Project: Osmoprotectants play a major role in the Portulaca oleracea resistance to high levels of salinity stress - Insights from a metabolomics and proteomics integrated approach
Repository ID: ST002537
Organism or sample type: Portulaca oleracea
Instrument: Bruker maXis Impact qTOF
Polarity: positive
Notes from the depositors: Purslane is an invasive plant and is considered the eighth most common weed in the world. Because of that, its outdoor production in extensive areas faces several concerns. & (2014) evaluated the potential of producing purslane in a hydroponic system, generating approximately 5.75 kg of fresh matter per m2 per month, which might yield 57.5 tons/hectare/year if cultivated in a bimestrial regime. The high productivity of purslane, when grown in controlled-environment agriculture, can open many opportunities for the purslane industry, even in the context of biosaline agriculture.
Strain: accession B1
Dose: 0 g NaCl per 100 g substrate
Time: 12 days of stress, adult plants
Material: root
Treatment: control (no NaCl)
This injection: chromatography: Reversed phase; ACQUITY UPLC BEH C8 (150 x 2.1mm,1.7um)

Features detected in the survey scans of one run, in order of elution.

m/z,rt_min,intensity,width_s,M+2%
119.1,7.65,1.8e3,3,-
371.2,7.71,1.6e3,3,-
195.1,7.71,1.6e3,3,-
391.1,7.72,1.3e3,2,-
105.0,7.74,1.4e3,3,-
96.0,7.75,1.2e3,3,-
225.1,7.92,1.4e3,2,-
207.1,7.93,1.5e3,2,-
302.1,8.03,1.4e3,2,-
119.1,8.09,1.7e3,7,-
526.2,8.09,1.3e3,3,-
142.0,8.12,1.3e3,2,-
105.0,8.13,1.5e3,4,-
225.1,8.14,1.6e3,7,-
96.0,8.16,1.3e3,2,-
119.1,8.20,1.3e3,2,-
142.0,8.20,1.2e3,4,-
119.1,8.24,1.4e3,3,-
96.5,8.27,1.5e3,4,-
142.0,8.30,1.4e3,3,-
375.1,8.35,1.4e3,2,-
553.2,8.37,1.8e3,4,-
273.1,8.37,2.2e3,4,-
119.1,8.37,1.9e3,8,-
251.1,8.38,2.1e3,4,-
105.0,8.45,1.4e3,3,-
142.0,8.48,1.3e3,6,-
225.1,8.49,1.4e3,7,-
225.1,8.53,1.3e3,2,-
105.0,8.54,1.4e3,4,-
238.0,8.56,1.9e3,4,-
119.1,8.60,1.8e3,35,-
534.2,8.63,2.2e3,3,-
142.0,8.63,1.4e3,6,-
203.0,8.68,1.1e3,2,-
96.5,8.74,1.2e3,3,-
654.3,8.77,1.8e3,3,-
600.3,8.80,2.4e3,4,-
96.0,8.80,1.4e3,7,-
506.2,8.84,1.5e3,4,-
630.3,8.85,1.4e3,3,-
564.2,8.87,1.6e3,3,-
385.2,8.87,1.4e3,3,-
545.2,8.92,2.1e3,4,-
225.1,8.98,1.7e3,16,-
391.1,8.99,2.2e3,3,-
97.0,9.11,1.3e3,3,-
119.1,9.13,1.7e3,15,-
142.0,9.14,1.3e3,6,-
96.0,9.15,1.9e3,12,-
339.1,9.17,2.4e3,3,-
219.1,9.20,1.9e3,3,-
225.1,9.21,1.7e3,16,-
325.1,9.23,1.7e3,4,-
212.1,9.24,1.7e3,7,-
146.1,9.24,1.5e3,2,-
163.1,9.25,1.6e3,3,-
96.5,9.31,1.4e3,2,-
203.0,9.31,1.2e3,4,-
97.0,9.35,1.6e3,3,-
142.0,9.40,2.1e3,10,-
203.0,9.40,1.2e3,3,-
225.1,9.46,1.6e3,10,-
119.1,9.49,1.5e3,15,-
163.0,9.51,2.4e3,4,-
103.1,9.54,2.0e3,26,-
142.0,9.58,1.5e3,13,-
96.5,9.58,1.3e3,3,-
97.0,9.64,1.8e3,14,-
105.0,9.65,1.1e3,2,-
98.5,9.70,1.7e3,3,-
357.1,9.70,1.5e3,3,-
225.1,9.71,1.7e3,20,-
119.1,9.74,1.4e3,5,-
105.0,9.75,1.2e3,4,-
149.0,9.77,2.2e3,16,-
97.0,9.84,1.6e3,5,-
103.1,9.92,1.9e3,10,-
142.0,9.92,1.4e3,5,-
225.1,9.94,1.8e3,2,-
97.0,9.94,1.6e3,4,-
203.0,9.95,1.5e3,14,-
98.5,9.97,1.6e3,7,-
105.0,10.00,1.5e3,3,-
186.0,10.04,1.7e3,8,-
96.5,10.04,1.6e3,3,-
98.5,10.07,1.6e3,7,-
119.1,10.07,1.5e3,3,-
186.0,10.11,1.2e3,2,-
149.0,10.12,1.7e3,13,-
203.0,10.16,1.8e3,7,-
225.1,10.21,1.5e3,14,-
119.1,10.22,1.5e3,5,-
103.1,10.23,1.8e3,47,-
98.5,10.24,1.7e3,6,-
119.1,10.25,1.5e3,5,-
119.1,10.30,1.4e3,2,-
186.0,10.30,1.4e3,4,-
96.5,10.35,1.2e3,6,-
225.1,10.36,1.1e3,2,-
